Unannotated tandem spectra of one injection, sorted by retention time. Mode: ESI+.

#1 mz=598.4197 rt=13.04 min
abundant, 50-100%: [581.3602]
less abundant, 15-50%: [371.0650; 485.2151; 582.3094]
low abundance, 0-15%: [245.1194; 298.9919; 309.0221; 335.1779; 341.1729; 342.1539; 342.8761; 372.0679; 375.0741; 415.1522; 426.8991; 469.3429; 487.2537; 494.1155; 510.1512; 536.8734; 538.3642; 551.3333; 555.5558; 567.3153; 578.3402; 580.0277; 580.5396; 596.3909]

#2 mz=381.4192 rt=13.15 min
abundant, 50-100%: [173.1154; 196.9908; 227.0215]
less abundant, 15-50%: [126.8971; 163.8960; 177.0840; 189.1158; 228.8639; 230.0832; 255.1154; 295.1767]
low abundance, 0-15%: [214.9541]

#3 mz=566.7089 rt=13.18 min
abundant, 50-100%: [341.1496; 387.0747]
less abundant, 15-50%: [388.0851]
low abundance, 0-15%: [240.8306; 254.0623; 283.1049; 342.1859; 343.1989; 359.0482; 386.0835; 386.6857; 415.1053; 417.0410; 433.1453; 434.9738; 489.0386; 491.0773; 507.0847; 508.1234]

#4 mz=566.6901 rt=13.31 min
abundant, 50-100%: [341.0882; 387.0825; 462.2105; 493.1034; 508.1891; 549.2655]
less abundant, 15-50%: [283.0901; 284.1923; 284.9940; 293.1490; 301.0081; 311.2002; 312.2636; 333.8946; 388.0631; 399.9217; 413.8710; 437.1209; 465.1184; 490.9962; 492.3848; 507.1093; 509.0921; 510.2127; 535.2134; 547.1779; 547.4276; 548.3812]

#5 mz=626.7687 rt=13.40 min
abundant, 50-100%: [609.3937]
less abundant, 15-50%: [371.0817; 610.4177]
low abundance, 0-15%: [177.0361; 220.9980; 238.0313; 264.8232; 282.8862; 283.1272; 326.8431; 327.0757; 369.7246; 372.0791; 483.1783; 495.0628; 513.2291; 521.3003; 537.4465; 565.2044; 565.5039; 566.1954; 595.3342; 606.9280; 608.5780]

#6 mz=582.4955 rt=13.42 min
abundant, 50-100%: [565.3156]
less abundant, 15-50%: [327.0029; 563.2450; 566.3207]
low abundance, 0-15%: [220.9897; 239.0472; 283.1293; 312.0431; 326.2431; 328.1428; 409.1619; 448.9594; 469.1614; 521.3162; 537.1890; 563.3787; 563.9871; 564.3240; 564.7697]

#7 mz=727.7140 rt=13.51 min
abundant, 50-100%: [471.0200; 667.3726]
less abundant, 15-50%: [668.3520]
low abundance, 0-15%: [312.9023; 359.1351; 410.9884; 412.9587; 472.0346; 473.0474; 509.2274; 517.3117; 585.0968; 585.4460; 607.2025; 607.4321; 629.3975; 669.3181]

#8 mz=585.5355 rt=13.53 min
abundant, 50-100%: [239.1109; 332.9991; 541.3438; 565.3855; 566.3394]
less abundant, 15-50%: [168.9314; 266.9235; 327.0724; 370.9615; 407.0105; 469.1614; 539.2141; 542.3512; 564.3972; 567.2379; 582.4306]
low abundance, 0-15%: [284.8554; 298.1118; 311.1659; 328.0467; 372.1066; 512.2550; 522.4182; 523.0160; 529.2046; 543.0901; 568.2918; 581.3271]

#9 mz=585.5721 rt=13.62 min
abundant, 50-100%: [332.9927; 469.2112; 541.4331]
less abundant, 15-50%: [470.2269; 471.1496; 565.3013; 566.2390; 581.3906; 582.5056]
low abundance, 0-15%: [289.0412; 298.0714; 319.1267; 326.9795; 334.0592; 371.0239; 372.0076; 375.1348; 412.9598; 486.2201; 493.2912; 522.0408; 529.3132; 542.3842; 557.3568; 558.2931; 567.0409; 567.3202; 583.4016]

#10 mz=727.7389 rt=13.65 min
abundant, 50-100%: [470.9945; 667.4252]
less abundant, 15-50%: [668.4193]
low abundance, 0-15%: [222.9122; 249.0850; 267.0287; 285.1475; 328.7561; 358.9801; 383.0533; 413.1322; 443.3686; 445.1743; 472.0712; 483.2001; 513.1992; 515.2322; 529.1520; 598.3379; 639.4212; 651.3046; 669.3495; 677.4284; 682.4656; 692.4594; 707.3173; 709.4741; 725.4895]

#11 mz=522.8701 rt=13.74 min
abundant, 50-100%: [298.1379]
less abundant, 15-50%: [270.0237; 270.2565; 271.1140; 312.1587; 365.2007; 365.9525; 471.0551; 476.9469; 477.2472; 478.6801; 505.2226]
low abundance, 0-15%: [195.0533; 200.9908; 239.8652; 257.1318; 268.1317; 310.9953; 380.0843; 438.8981; 441.2727; 470.0220; 477.9624; 482.1787; 491.9594; 503.9988; 505.3598; 506.1995]

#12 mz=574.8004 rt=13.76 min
abundant, 50-100%: [538.4308; 556.4274]
less abundant, 15-50%: [280.1931; 539.4626; 557.4141]
low abundance, 0-15%: [236.9762; 243.2095; 259.1318; 263.0858; 276.1569; 277.0668; 283.1143; 340.1510; 340.9645; 342.2405; 376.1432; 377.1798; 393.9485; 394.1539; 395.2061; 402.0674; 425.2180; 510.4112; 515.1189; 526.3999; 527.4465; 544.0878; 544.4552]

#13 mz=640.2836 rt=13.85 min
abundant, 50-100%: [283.1746]
less abundant, 15-50%: [188.8230; 213.9280; 284.2399; 285.1152; 311.1108; 370.9610; 383.0978; 412.1782; 426.9967; 567.2760; 593.3563; 603.6158; 623.2720]
low abundance, 0-15%: [221.1157; 239.1469; 311.8967; 328.7538; 338.8964; 364.9904; 375.9292; 382.8297; 426.7409; 429.1780; 436.3097; 504.1158; 622.3776; 624.3619]

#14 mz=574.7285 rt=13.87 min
abundant, 50-100%: [538.3829; 556.4630]
less abundant, 15-50%: [280.1530; 364.9292; 376.1044; 539.4849; 557.4377; 572.3387]
low abundance, 0-15%: [232.0840; 271.0219; 276.1096; 291.1471; 347.0530; 373.1433; 374.8964; 394.1064; 395.0533; 437.0531; 437.4933; 438.9280; 463.3035; 472.9612; 501.3665; 510.4640; 511.2797; 544.3364; 551.7097; 555.2766]

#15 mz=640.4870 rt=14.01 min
abundant, 50-100%: [227.0719]
less abundant, 15-50%: [270.9835; 283.0795; 291.1067; 311.1498; 358.9650; 387.9927; 425.0939; 429.1457; 591.9930; 605.1715; 623.2367]
low abundance, 0-15%: [244.8098; 278.8570; 378.6624; 443.2964; 473.1199; 545.0529; 569.3656; 578.4281; 601.3029; 603.3151; 604.2028; 606.3674; 620.7766; 621.3363; 622.4236; 623.5072]

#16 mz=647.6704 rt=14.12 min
abundant, 50-100%: [418.9698; 513.1968]
less abundant, 15-50%: [262.9626; 419.9358; 514.2007; 645.4083]
low abundance, 0-15%: [242.8985; 256.9162; 379.1033; 399.1467; 441.0654; 447.2342; 450.2717; 463.1747; 473.0857; 476.9279; 478.3826; 485.1468; 508.8048; 515.2315; 517.4530; 531.2876; 564.1467; 587.2722; 603.2191; 627.3613; 629.4540; 644.4240]

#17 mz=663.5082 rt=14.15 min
abundant, 50-100%: [489.1814; 551.2665]
less abundant, 15-50%: [266.9593; 269.1669; 269.9592; 283.3039; 336.0458; 338.0843; 355.0731; 407.0820; 448.9838; 475.1063; 490.2484; 495.1033; 496.0170; 506.1782; 511.2406; 536.1160; 543.1547; 578.6301; 607.3103; 607.4698; 608.1660; 617.1396; 619.5220; 647.2200; 661.3627; 661.5713]

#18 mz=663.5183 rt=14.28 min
abundant, 50-100%: [551.2471]
less abundant, 15-50%: [381.2291; 495.0165; 549.2872; 552.2317]
low abundance, 0-15%: [255.0874; 336.0355; 336.8740; 402.9312; 405.0383; 475.3030; 480.2407; 489.1856; 496.2440; 503.1935; 509.2095; 517.2095; 549.0254; 607.1937; 608.2411; 614.9602; 617.3107; 618.5529; 620.0228; 644.6031; 645.4770; 646.3168; 647.3808]

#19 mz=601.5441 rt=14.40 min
abundant, 50-100%: [582.5067]
less abundant, 15-50%: [583.4366]
low abundance, 0-15%: [176.9598; 221.0219; 251.9279; 253.1737; 265.1154; 300.1782; 352.0531; 370.9349; 414.9554; 415.1932; 452.9606; 473.2993; 481.4280; 487.1468; 535.1472; 536.5542; 541.1467; 542.0231; 545.1649; 546.3171; 564.5956; 565.3831; 583.1050; 584.3571; 584.5634; 599.5424]

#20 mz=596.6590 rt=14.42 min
abundant, 50-100%: [475.0637]
less abundant, 15-50%: [418.9913; 476.1168; 517.3024]
low abundance, 0-15%: [341.1232; 343.0534; 363.0450; 385.0346; 410.9617; 414.9051; 415.0714; 419.8372; 443.1780; 461.2117; 463.2406; 497.1575; 512.1488; 516.1328; 516.9427; 517.9000; 519.4592; 525.3967; 553.3341; 563.6154; 578.2748; 578.8185; 579.1810; 579.3319]

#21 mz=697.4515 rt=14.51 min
abundant, 50-100%: [407.0234; 465.2599]
less abundant, 15-50%: [224.8658; 227.7711; 239.8971; 407.3431; 419.0529; 428.1466; 448.2731; 462.3028; 463.0848; 469.2014; 470.2410; 471.2720; 497.3652; 518.4906; 520.4080; 550.1499; 555.1156; 575.9280; 579.2716; 600.3969; 610.2720; 615.5529; 629.3974; 675.0222; 677.5223; 679.3894]

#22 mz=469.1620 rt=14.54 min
abundant, 50-100%: [225.8664; 267.0220; 282.9507; 341.9595; 353.2094; 355.0269; 364.0530; 402.2092; 441.1179]
less abundant, 15-50%: [230.8955; 283.8967; 293.0565; 309.0838; 319.1857; 340.9592; 355.1751; 439.2119; 450.3328; 451.8041]
low abundance, 0-15%: [309.9590; 314.8557; 365.0794; 422.0824; 435.9805; 451.1803]

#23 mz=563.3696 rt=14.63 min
abundant, 50-100%: [296.1768; 417.1562; 517.1464]
less abundant, 15-50%: [180.9130; 209.0530; 236.9113; 282.2090; 293.0243; 304.1157; 347.1795; 355.0842; 433.9916; 461.9296; 474.2098; 475.0294; 476.0573; 477.2263; 485.2035; 494.0843; 499.3970; 507.0669; 518.3204; 519.2717; 543.3656; 544.4362; 545.4680; 545.8652; 561.4006]

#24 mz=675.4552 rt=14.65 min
abundant, 50-100%: [388.9874; 419.0171; 541.2401; 657.3630]
less abundant, 15-50%: [284.9498; 542.3252; 654.3177; 655.4176; 658.4320]
low abundance, 0-15%: [389.9608; 419.9693; 436.9417; 438.0640; 502.0559; 515.2064; 519.0192; 520.2205; 520.9301; 521.3340; 540.2893; 555.2944; 628.2464; 645.4097; 646.3299; 653.6459; 656.3059; 669.2808; 670.3632]

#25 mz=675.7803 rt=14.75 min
abundant, 50-100%: [388.9941; 418.9219; 541.1879]
less abundant, 15-50%: [389.9821; 555.2864; 657.3842]
low abundance, 0-15%: [243.0531; 284.9630; 335.0006; 335.9319; 337.1705; 405.0956; 420.0432; 481.2168; 485.0269; 515.3037; 542.1570; 561.1210; 563.1983; 567.3035; 573.2469; 617.3342; 628.3967; 629.4978; 631.3842; 637.0317; 645.4875; 658.3814]

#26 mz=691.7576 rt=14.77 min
abundant, 50-100%: [462.8350; 515.2096; 517.2526; 533.1973; 545.2339; 550.3970; 558.3655; 559.3334; 620.2404; 690.2409]
less abundant, 15-50%: [255.1565; 310.1528; 336.0069; 392.0850; 407.9681; 419.0532; 463.1587; 465.2766; 490.1785; 522.3051; 537.3033; 553.1780; 563.2782; 574.2410; 578.3969; 606.2413; 645.5652; 689.5529]

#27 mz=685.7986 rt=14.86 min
abundant, 50-100%: [405.0024; 515.1621; 664.5166; 665.6020]
less abundant, 15-50%: [493.1610; 666.6260; 680.3526; 681.4062; 683.4239]
low abundance, 0-15%: [195.0701; 278.9278; 347.0532; 358.6779; 374.9594; 383.1220; 384.0023; 389.1476; 426.9608; 428.1906; 428.9346; 513.1487; 555.2510; 595.3477; 627.4428; 628.4020; 637.4910; 664.6699; 673.8969]

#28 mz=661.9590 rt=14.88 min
abundant, 50-100%: [489.2119]
less abundant, 15-50%: [405.0519; 490.2434]
low abundance, 0-15%: [309.1514; 406.0461; 467.2220; 491.2200; 495.1336; 551.1423]

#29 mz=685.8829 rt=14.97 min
abundant, 50-100%: [665.6520]
less abundant, 15-50%: [515.1777; 639.0214; 640.2410; 668.3585]
low abundance, 0-15%: [365.0842; 403.0844; 627.2714; 647.5848; 648.4645; 648.5800; 654.3982; 666.5292; 666.7024; 668.5312; 683.6155]

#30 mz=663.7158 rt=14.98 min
abundant, 50-100%: [551.2479; 607.3135]
less abundant, 15-50%: [495.1309; 496.1528; 552.1997; 608.2659]
low abundance, 0-15%: [552.7888]

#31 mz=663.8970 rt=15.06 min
abundant, 50-100%: [551.2401; 607.3081]
less abundant, 15-50%: [495.1298; 496.1125; 552.2308; 608.2927]

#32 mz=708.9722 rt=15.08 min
abundant, 50-100%: [663.4563]
less abundant, 15-50%: [607.3909; 608.3344; 664.3597]
low abundance, 0-15%: [551.2826; 552.2679]

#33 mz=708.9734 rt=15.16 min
abundant, 50-100%: [663.4000]
less abundant, 15-50%: [607.3735; 608.3056; 664.3297]
low abundance, 0-15%: [551.3053; 552.2531; 663.6467]

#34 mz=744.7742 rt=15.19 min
abundant, 50-100%: [663.4092]
less abundant, 15-50%: [607.3288; 664.3946]
low abundance, 0-15%: [608.2773; 609.3550; 665.4443; 675.2903]

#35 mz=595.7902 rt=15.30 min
abundant, 50-100%: [367.4112; 445.0219; 519.1934; 577.3031]
less abundant, 15-50%: [175.9903; 307.0529; 312.1467; 313.0841; 350.9597; 382.3037; 395.0215; 413.1780; 441.1465; 468.9589; 481.3654; 495.3345; 528.9908; 536.2402; 538.0844; 542.6470; 547.3663; 553.3910; 558.2731; 578.4923; 579.2098; 579.5594]
low abundance, 0-15%: [353.1165; 593.5214]

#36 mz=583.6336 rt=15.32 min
abundant, 50-100%: [371.1306; 498.1937; 499.2440; 555.2334]
less abundant, 15-50%: [282.9296; 311.2721; 327.9590; 351.3968; 365.3455; 434.0225; 471.0219; 483.0747; 484.2385; 496.2096; 527.2717; 539.3349; 555.4467; 556.2762; 567.3265]
low abundance, 0-15%: [227.7721; 296.9279; 322.1464; 344.1466; 469.0563; 537.3652; 538.1466; 549.3673; 571.4951]

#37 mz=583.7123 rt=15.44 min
abundant, 50-100%: [498.2469; 566.3632]
less abundant, 15-50%: [172.1155; 216.9594; 264.8968; 327.1442; 371.0624; 375.0469; 433.1801; 471.0945; 471.2494; 483.2343; 499.1938; 504.1471; 522.6597; 549.1654; 555.2947; 556.2404; 564.2257; 566.5798; 567.3364; 581.3076]
low abundance, 0-15%: [264.1900; 357.1467; 370.6785; 380.9612; 508.2715; 528.1154]

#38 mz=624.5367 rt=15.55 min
abundant, 50-100%: [519.3448; 547.3083]
less abundant, 15-50%: [277.0329; 463.3032; 520.3232; 548.2750]
low abundance, 0-15%: [220.9659; 277.9861; 391.0460; 464.3507; 529.4489; 530.3685; 621.4425; 622.5869]

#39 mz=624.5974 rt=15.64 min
abundant, 50-100%: [519.3262; 547.3359]
less abundant, 15-50%: [276.9890; 463.2620; 520.4028; 546.8104; 548.2773; 622.4482]
low abundance, 0-15%: [277.9416; 366.9822; 368.0959; 383.1155; 464.2176; 481.2096; 513.1761; 518.8741; 521.0847; 528.3969; 529.3595; 545.3345; 548.5319; 561.3029; 579.0454; 579.3143; 589.6110; 604.4931; 606.3993; 607.3965]

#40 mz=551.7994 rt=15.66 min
abundant, 50-100%: [200.0531; 295.1099; 298.2521; 299.3076; 367.0847; 413.1779; 414.9604; 423.2760; 481.4085; 489.2708; 533.1167]
less abundant, 15-50%: [202.9593; 206.8968; 228.9590; 283.3029; 295.9590; 337.9904; 343.0213; 416.9590; 425.0216; 433.0535; 463.4092; 471.3340; 473.1775; 476.1578; 532.4604; 534.4248; 535.3335]

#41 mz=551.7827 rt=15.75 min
abundant, 50-100%: [271.7408; 298.1307]
less abundant, 15-50%: [198.9590; 208.1784; 214.9592; 300.2731; 323.0527; 376.9906; 382.9607; 392.9922; 423.2410; 424.8735; 449.1464; 463.2094; 465.1441; 469.1774; 478.9601; 489.3342; 517.0842; 531.2722; 534.1154]
low abundance, 0-15%: [313.1777; 340.0853; 402.0847; 407.1787; 413.1084; 535.0216; 535.2573]

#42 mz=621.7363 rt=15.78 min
abundant, 50-100%: [367.1075; 619.3653]
less abundant, 15-50%: [199.0752; 308.8347; 321.2411; 371.0546; 416.0530; 436.9720; 450.0541; 453.0530; 454.0991; 492.0714; 575.4631; 603.3191]
low abundance, 0-15%: [226.8258; 276.9602; 283.2278; 305.9909; 341.0822; 368.0566; 385.1045; 429.0532; 474.3656; 481.0220; 491.0174; 580.6165; 602.7986; 604.1613]

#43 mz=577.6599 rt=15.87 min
abundant, 50-100%: [575.3434]
less abundant, 15-50%: [233.0039; 255.9963; 337.1047; 393.0632; 413.1423; 447.0318; 471.1158; 557.2635; 559.0568; 559.2954]
low abundance, 0-15%: [162.9904; 198.8656; 210.2092; 283.1306; 292.1157; 295.9902; 314.0844; 405.0726; 417.2097; 446.3033; 460.1784; 466.1465; 493.0255; 495.2962; 551.3027; 557.9598; 560.3033]

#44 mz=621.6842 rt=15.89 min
abundant, 50-100%: [603.2826; 619.3107]
less abundant, 15-50%: [223.9285; 278.1496; 350.9601; 388.9592; 405.1467; 435.1782; 448.2097; 501.1161; 522.5106; 619.4938]
low abundance, 0-15%: [208.9596; 233.8967; 252.9597; 255.0843; 267.1185; 267.9968; 291.9906; 434.0529; 453.2096; 462.2187; 491.1158; 520.3067; 521.1469; 533.2719; 557.2244; 604.3337]

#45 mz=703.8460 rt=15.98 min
abundant, 50-100%: [419.0115; 569.3052; 682.4246; 683.3907]
less abundant, 15-50%: [419.9973; 570.2900; 697.4839]
low abundance, 0-15%: [262.9699; 284.9455; 420.9331; 447.0545; 503.0586; 504.1781; 525.2971; 562.6199; 571.3654; 681.4245; 681.5751; 682.0262; 684.2371; 684.4587; 685.3487; 686.3864; 698.5052; 698.9625; 699.4822; 700.5066]

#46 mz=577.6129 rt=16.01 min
abundant, 50-100%: [575.3005]
less abundant, 15-50%: [188.8967; 264.8344; 269.8349; 312.1315; 322.9847; 337.0536; 378.8656; 413.1498; 415.0532; 463.2408; 493.0505; 494.1783; 518.1470; 518.3375; 533.2885; 542.2405; 558.3383; 558.5261; 559.1958]
low abundance, 0-15%: [198.9591; 268.1467; 320.9758; 396.0532; 423.0226; 433.0849; 543.0531; 550.3967]

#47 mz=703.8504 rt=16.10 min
abundant, 50-100%: [418.9868; 569.2944]
less abundant, 15-50%: [419.9481; 570.3231]
low abundance, 0-15%: [257.0385; 262.9839; 263.8528; 349.0224; 402.9907; 416.9909; 435.2688; 459.0535; 489.1317; 503.9014; 533.2408; 551.3359; 552.2719; 574.1790; 589.3970; 621.2080; 621.4318; 641.4011; 643.4908; 644.4601; 667.7715; 683.6772; 684.3869; 685.4312]

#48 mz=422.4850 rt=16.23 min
abundant, 50-100%: [336.1068]
less abundant, 15-50%: [134.0343; 337.1024]
low abundance, 0-15%: [135.1317; 148.0512; 149.0522; 296.1524; 322.0905; 323.2747; 338.1313; 350.1577; 351.0562; 364.0910; 377.0159]

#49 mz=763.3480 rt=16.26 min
abundant, 50-100%: [682.3221]
less abundant, 15-50%: [281.1148; 491.0556]
low abundance, 0-15%: [236.0303; 299.9284; 300.9608; 331.0859; 389.2095; 393.0220; 396.9642; 397.9285; 413.1175; 414.0351; 481.1830; 482.2367; 488.0842; 500.2307; 502.2515; 540.2098; 544.3031; 547.1831; 562.1160; 624.3371; 661.3980; 681.3870; 681.9922; 683.2910; 700.5218]

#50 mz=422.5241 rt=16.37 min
abundant, 50-100%: [336.1120]
less abundant, 15-50%: [337.0742]
low abundance, 0-15%: [134.0564; 148.0741; 162.0793; 296.0368; 322.1287; 338.1075; 350.1151; 351.2087; 365.1508]

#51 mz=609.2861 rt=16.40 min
abundant, 50-100%: [226.9373; 256.0839; 282.1393; 551.0884; 589.5197; 590.4746]
less abundant, 15-50%: [185.0586; 255.1220; 283.1873; 341.0261; 354.8679; 385.0218; 409.9286; 429.0844; 438.9905; 444.9925; 453.1610; 480.9917; 495.3829; 503.0876; 524.8973; 525.0940; 525.6166; 527.2095; 573.4595; 591.4866; 598.9276; 607.4537]

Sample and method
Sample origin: Fungi
Acquired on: amaZon X
Preparation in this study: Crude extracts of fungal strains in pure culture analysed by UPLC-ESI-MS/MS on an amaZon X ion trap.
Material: crude extract of pure fungal culture
Method: UPLC-ESI-MS/MS, amaZon X
Setting: root endosphere isolate
Dataset: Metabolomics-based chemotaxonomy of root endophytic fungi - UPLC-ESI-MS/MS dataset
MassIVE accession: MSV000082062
